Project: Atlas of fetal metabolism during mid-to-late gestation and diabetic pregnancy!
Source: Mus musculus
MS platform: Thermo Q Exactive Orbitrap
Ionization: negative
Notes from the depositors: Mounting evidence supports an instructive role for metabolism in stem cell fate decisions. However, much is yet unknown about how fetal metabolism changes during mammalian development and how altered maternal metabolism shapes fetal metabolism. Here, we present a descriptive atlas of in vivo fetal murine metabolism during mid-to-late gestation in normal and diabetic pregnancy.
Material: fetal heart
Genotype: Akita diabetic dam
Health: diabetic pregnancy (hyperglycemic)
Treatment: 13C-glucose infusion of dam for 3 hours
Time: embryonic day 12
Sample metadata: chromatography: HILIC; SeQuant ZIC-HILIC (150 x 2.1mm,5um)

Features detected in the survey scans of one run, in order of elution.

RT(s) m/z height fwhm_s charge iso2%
782 445.1910 1.4e4 13 - -
782 467.1726 1.4e4 23 - -
782 317.0228 1.3e4 26 - -
782 321.0835 1.2e4 16 - -
782 407.1416 1.2e4 17 - -
782 273.0751 1.1e4 27 - -
782 580.2830 1.1e4 13 - -
782 451.0407 1.1e4 23 - -
782 407.0466 1.0e4 23 - -
782 395.0458 1.0e4 23 - -
782 291.0855 9.5e3 20 - -
785 271.0802 5.0e4 30 - -
785 211.0586 3.5e4 30 - -
785 156.0762 3.1e4 30 - -
785 341.0415 1.7e4 37 - -
785 251.0516 1.6e4 26 - -
785 319.0470 1.5e4 33 - -
785 406.1718 1.1e4 26 - -
785 400.9950 1.1e4 33 - -
785 273.0595 1.1e4 13 - -
785 261.0027 1.1e4 40 - -
785 224.0187 1.0e4 17 - -
789 209.0077 6.1e4 20 - -
789 196.9743 3.3e4 20 - -
789 335.0246 2.3e4 33 - -
789 173.1298 1.8e4 26 - -
789 417.0279 1.2e4 26 - -
789 385.0311 1.2e4 33 - -
789 337.0255 1.2e4 26 - -
789 455.0121 1.0e4 26 - -
792 317.8723 3.1e4 27 - -
792 159.9714 1.1e4 104 - -
799 197.9563 3.3e4 132 - -
799 206.0081 1.3e4 13 - -
799 146.9857 9.6e3 85 - -
802 153.0652 1.5e4 34 - -
802 297.9157 1.2e4 152 - -
805 184.9936 1.3e4 64 - -
805 220.9473 9.6e3 110 - -
809 182.9376 7.9e4 30 - -
809 184.9513 3.4e4 64 - -
809 336.8969 1.3e4 179 - -
809 254.9107 9.7e3 74 - -
813 232.9233 1.6e4 180 - -
813 282.9096 1.0e4 91 - -
813 243.0761 9.5e3 24 - -
816 209.1004 8.3e4 27 - -
816 249.0933 2.3e4 24 - -
816 293.0830 1.4e4 24 - -
816 398.2057 1.3e4 24 - -
816 198.9654 1.1e4 177 - -
816 259.9310 9.8e3 58 - -
819 225.0026 7.6e4 24 - -
819 315.0647 1.6e4 24 - -
819 307.0777 1.1e4 31 - -
823 183.0273 5.7e4 55 - -
823 166.0600 1.0e4 38 - -
823 319.8975 9.6e3 65 - -
826 241.9929 4.6e4 21 - -
826 360.8864 1.6e4 136 - -
826 141.0540 1.0e4 255 - -
830 258.0034 1.3e4 14 - -
833 358.8489 2.4e4 31 - -
833 300.8520 1.8e4 27 - -
833 378.8411 1.8e4 21 - -
833 298.8279 1.4e4 24 - -
837 118.9405 1.1e5 31 - -
837 182.9544 1.1e5 116 - -
837 282.8543 1.0e5 24 - -
837 182.9912 8.6e4 51 - -
837 322.8465 3.6e4 27 - -
837 184.9512 3.4e4 55 - -
837 280.8591 3.2e4 24 - -
837 184.9886 2.8e4 51 - -
837 358.8363 2.2e4 55 - -
837 388.8181 2.0e4 27 - -
837 380.8306 1.9e4 41 - -
837 240.8946 1.8e4 24 - -
837 493.9414 1.7e4 24 - -
837 342.8631 1.6e4 17 - -
837 294.8480 1.4e4 27 - -
837 360.8435 1.0e4 17 - -
837 271.8636 1.0e4 14 - -
837 402.8124 9.8e3 27 - -
840 137.9388 3.3e4 587 - -
840 471.9592 3.1e4 27 - -
840 276.8463 1.7e4 24 - -
840 320.8514 1.6e4 27 - -
840 316.8297 1.6e4 27 - -
840 138.9305 1.6e4 27 - -
840 146.9192 1.4e4 27 - -
840 184.9251 1.1e4 38 - -
843 182.9444 4.0e4 38 - -
843 361.1488 1.3e4 439 - -
843 166.0600 1.0e4 45 - -
843 116.0782 9.7e3 290 - -
847 185.0259 1.2e4 41 - -
847 100.0209 1.0e4 442 - -
850 252.9978 3.7e4 28 - -
850 184.9774 1.3e4 48 - -
